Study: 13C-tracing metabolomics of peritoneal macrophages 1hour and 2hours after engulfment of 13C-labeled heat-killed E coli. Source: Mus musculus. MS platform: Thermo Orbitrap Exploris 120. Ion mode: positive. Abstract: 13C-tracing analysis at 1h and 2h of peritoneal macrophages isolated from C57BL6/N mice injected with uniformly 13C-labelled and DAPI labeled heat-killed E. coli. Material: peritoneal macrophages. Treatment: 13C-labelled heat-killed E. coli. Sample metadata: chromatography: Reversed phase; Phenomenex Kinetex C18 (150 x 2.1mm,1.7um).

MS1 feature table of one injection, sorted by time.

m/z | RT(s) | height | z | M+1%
318.887 | 228 | 5.6e5 | - | -
98.016 | 228 | 2.6e5 | - | -
154.994 | 228 | 2.6e5 | - | -
119.515 | 228 | 2.3e5 | - | -
346.010 | 228 | 2.0e5 | - | -
277.860 | 228 | 2.3e5 | - | -
131.930 | 229 | 3.6e5 | - | -
259.894 | 229 | 3.3e5 | - | -
107.020 | 229 | 3.3e5 | - | -
201.976 | 229 | 4.3e5 | - | -
199.975 | 229 | 2.5e5 | - | -
203.971 | 229 | 2.1e5 | - | -
150.014 | 229 | 1.4e5 | - | -
283.910 | 229 | 4.4e5 | - | -
280.916 | 229 | 2.6e5 | - | -
117.530 | 229 | 2.4e5 | - | -
175.492 | 229 | 2.0e5 | - | -
782.627 | 229 | 2.0e5 | - | -
193.504 | 229 | 1.5e5 | - | -
241.884 | 230 | 6.5e5 | - | -
137.987 | 230 | 2.3e5 | - | -
187.959 | 230 | 1.1e5 | - | -
782.702 | 230 | 3.7e5 | - | -
119.029 | 230 | 3.0e5 | - | -
252.973 | 230 | 2.4e5 | - | -
250.973 | 230 | 1.6e5 | - | -
159.963 | 230 | 9.1e4 | - | -
172.006 | 230 | 3.4e5 | - | -
89.011 | 230 | 2.7e5 | - | -
847.928 | 230 | 2.4e5 | - | -
303.884 | 230 | 2.1e5 | - | -
83.536 | 230 | 1.5e5 | - | -
149.940 | 230 | 1.3e5 | - | -
176.013 | 230 | 2.0e5 | - | -
184.961 | 230 | 1.5e5 | - | -
847.845 | 230 | 1.2e5 | - | -
153.959 | 230 | 9.2e4 | - | -
98.016 | 231 | 2.4e5 | - | -
306.892 | 231 | 1.8e5 | - | -
118.017 | 231 | 1.1e5 | - | -
119.536 | 231 | 7.1e5 | - | -
131.035 | 231 | 4.0e5 | - | -
104.031 | 231 | 1.6e5 | - | -
158.003 | 231 | 8.9e5 | - | -
112.020 | 231 | 1.8e5 | - | -
369.352 | 231 | 1.7e5 | - | -
72.937 | 231 | 1.2e5 | - | -
295.871 | 231 | 1.2e5 | - | -
316.891 | 231 | 1.1e5 | - | -
67.996 | 231 | 1.1e5 | - | -
425.215 | 231 | 2.5e5 | - | -
199.029 | 232 | 2.1e5 | - | -
329.919 | 232 | 1.2e5 | - | -
174.021 | 232 | 1.2e5 | - | -
193.504 | 232 | 1.1e5 | - | -
246.863 | 232 | 1.1e5 | - | -
161.494 | 232 | 1.1e5 | - | -
153.993 | 232 | 1.0e5 | - | -
119.957 | 232 | 1.0e5 | - | -
197.001 | 232 | 9.4e4 | - | -
312.943 | 232 | 9.2e4 | - | -
326.920 | 232 | 1.6e5 | - | -
433.735 | 232 | 1.1e5 | - | -
726.869 | 233 | 2.2e5 | - | -
91.009 | 233 | 2.0e5 | - | -
89.003 | 233 | 1.5e5 | - | -
99.015 | 233 | 1.2e5 | - | -
249.957 | 233 | 1.1e5 | - | -
313.929 | 233 | 1.0e5 | - | -
160.970 | 233 | 1.0e5 | - | -
201.974 | 233 | 7.7e4 | - | -
131.035 | 233 | 3.1e5 | - | -
182.990 | 233 | 1.8e5 | - | -
150.014 | 233 | 1.5e5 | - | -
181.995 | 233 | 1.2e5 | - | -
120.013 | 233 | 6.7e4 | - | -
129.979 | 233 | 1.8e5 | - | -
320.884 | 233 | 1.6e5 | - | -
83.038 | 233 | 1.1e5 | - | -
149.940 | 233 | 1.0e5 | - | -
187.959 | 233 | 9.4e4 | - | -
163.965 | 233 | 8.5e4 | - | -
193.989 | 233 | 6.4e4 | - | -
176.953 | 233 | 5.8e4 | - | -
154.994 | 233 | 1.7e5 | - | -
127.972 | 233 | 1.3e5 | - | -
213.946 | 233 | 1.1e5 | - | -
114.022 | 234 | 1.3e5 | - | -
123.049 | 234 | 9.4e4 | - | -
114.518 | 234 | 6.5e4 | - | -
113.518 | 234 | 1.8e5 | - | -
101.012 | 234 | 1.6e5 | - | -
115.527 | 234 | 1.1e5 | - | -
88.076 | 234 | 6.7e4 | - | -
200.991 | 234 | 9.6e4 | - | -
119.516 | 234 | 9.1e4 | - | -
166.983 | 234 | 9.0e4 | - | -
141.952 | 234 | 6.8e4 | - | -
121.023 | 234 | 7.6e4 | - | -
116.524 | 235 | 8.3e5 | - | -
138.480 | 235 | 2.2e5 | - | -
111.018 | 235 | 1.5e5 | - | -
247.468 | 235 | 8.3e4 | - | -
137.964 | 235 | 5.3e4 | - | -
163.991 | 235 | 2.1e5 | - | -
113.518 | 235 | 1.0e5 | - | -
235.000 | 235 | 7.0e4 | - | -
296.860 | 235 | 6.2e4 | - | -
294.000 | 235 | 5.7e4 | - | -
140.962 | 235 | 5.7e4 | - | -
154.993 | 235 | 3.2e5 | - | -
102.509 | 235 | 1.0e5 | - | -
120.526 | 236 | 9.6e4 | - | -
69.495 | 236 | 7.2e4 | - | -
91.009 | 236 | 1.3e5 | - | -
111.541 | 236 | 9.9e4 | - | -
102.533 | 236 | 9.2e4 | - | -
110.028 | 236 | 9.0e4 | - | -
133.927 | 236 | 7.9e4 | - | -
288.892 | 236 | 7.2e4 | - | -
185.984 | 236 | 8.5e4 | - | -
249.939 | 236 | 6.7e4 | - | -
113.017 | 237 | 9.5e5 | - | -
105.520 | 237 | 1.9e5 | - | -
215.980 | 237 | 6.1e4 | - | -
181.996 | 237 | 1.8e5 | - | -
113.071 | 237 | 1.4e5 | - | -
133.033 | 237 | 9.8e4 | - | -
115.075 | 237 | 6.8e4 | - | -
288.919 | 237 | 5.2e4 | - | -
214.004 | 237 | 1.0e5 | - | -
114.961 | 237 | 8.9e4 | - | -
132.004 | 237 | 6.2e4 | - | -
97.992 | 237 | 6.0e4 | - | -
195.993 | 237 | 9.8e5 | - | -
82.022 | 237 | 1.1e5 | - | -
264.943 | 237 | 7.9e4 | - | -
172.996 | 237 | 6.5e4 | - | -
100.014 | 238 | 2.5e5 | - | -
127.967 | 238 | 7.9e4 | - | -
78.500 | 238 | 7.4e4 | - | -
117.026 | 238 | 7.2e4 | - | -
202.011 | 238 | 6.7e4 | - | -
132.978 | 238 | 5.2e4 | - | -
153.127 | 238 | 5.1e4 | - | -
148.019 | 238 | 9.0e4 | - | -
112.024 | 238 | 8.6e4 | - | -
132.975 | 238 | 8.4e4 | - | -
109.516 | 238 | 1.3e5 | - | -
153.011 | 238 | 8.9e4 | - | -
199.991 | 238 | 6.6e4 | - | -
102.010 | 238 | 5.3e4 | - | -
147.970 | 238 | 6.1e5 | - | -
329.919 | 238 | 1.1e5 | - | -
449.814 | 238 | 1.0e5 | - | -
163.984 | 238 | 9.1e4 | - | -
92.523 | 238 | 7.4e4 | - | -
98.008 | 238 | 6.3e4 | - | -
145.985 | 238 | 5.3e4 | - | -
140.962 | 238 | 4.5e4 | - | -
242.035 | 239 | 2.6e5 | - | -
359.819 | 239 | 1.3e5 | - | -
146.973 | 239 | 1.0e5 | - | -
100.932 | 239 | 8.8e4 | - | -
69.495 | 239 | 7.0e4 | - | -
173.959 | 239 | 6.8e4 | - | -
249.939 | 239 | 6.8e4 | - | -
161.494 | 239 | 6.7e4 | - | -
227.983 | 239 | 5.3e5 | - | -
709.935 | 239 | 8.5e4 | - | -
166.983 | 239 | 5.7e4 | - | -
301.888 | 239 | 5.1e4 | - | -
204.967 | 239 | 5.2e5 | - | -
111.985 | 239 | 2.8e5 | - | -
404.816 | 239 | 2.4e5 | - | -
303.884 | 239 | 2.4e5 | - | -
184.961 | 239 | 2.2e5 | - | -
154.986 | 239 | 1.4e5 | - | -
89.003 | 239 | 1.2e5 | - | -
157.988 | 239 | 1.1e5 | - | -
167.982 | 239 | 1.0e5 | - | -
355.876 | 239 | 8.7e4 | - | -
190.988 | 239 | 5.0e4 | - | -
119.029 | 240 | 2.7e5 | - | -
275.889 | 240 | 1.1e5 | - | -
710.078 | 240 | 8.7e4 | - | -
308.887 | 240 | 6.8e4 | - | -
386.874 | 240 | 6.5e4 | - | -
258.886 | 240 | 1.5e5 | - | -
126.956 | 240 | 1.1e5 | - | -
78.999 | 240 | 1.1e5 | - | -
125.536 | 240 | 1.0e5 | - | -
119.957 | 240 | 8.8e4 | - | -
92.006 | 240 | 7.9e4 | - | -
133.033 | 240 | 6.7e4 | - | -
143.963 | 240 | 5.5e4 | - | -
128.951 | 240 | 9.7e5 | - | -
147.971 | 240 | 6.5e5 | - | -
217.998 | 240 | 3.3e5 | - | -
187.960 | 240 | 1.6e5 | - | -
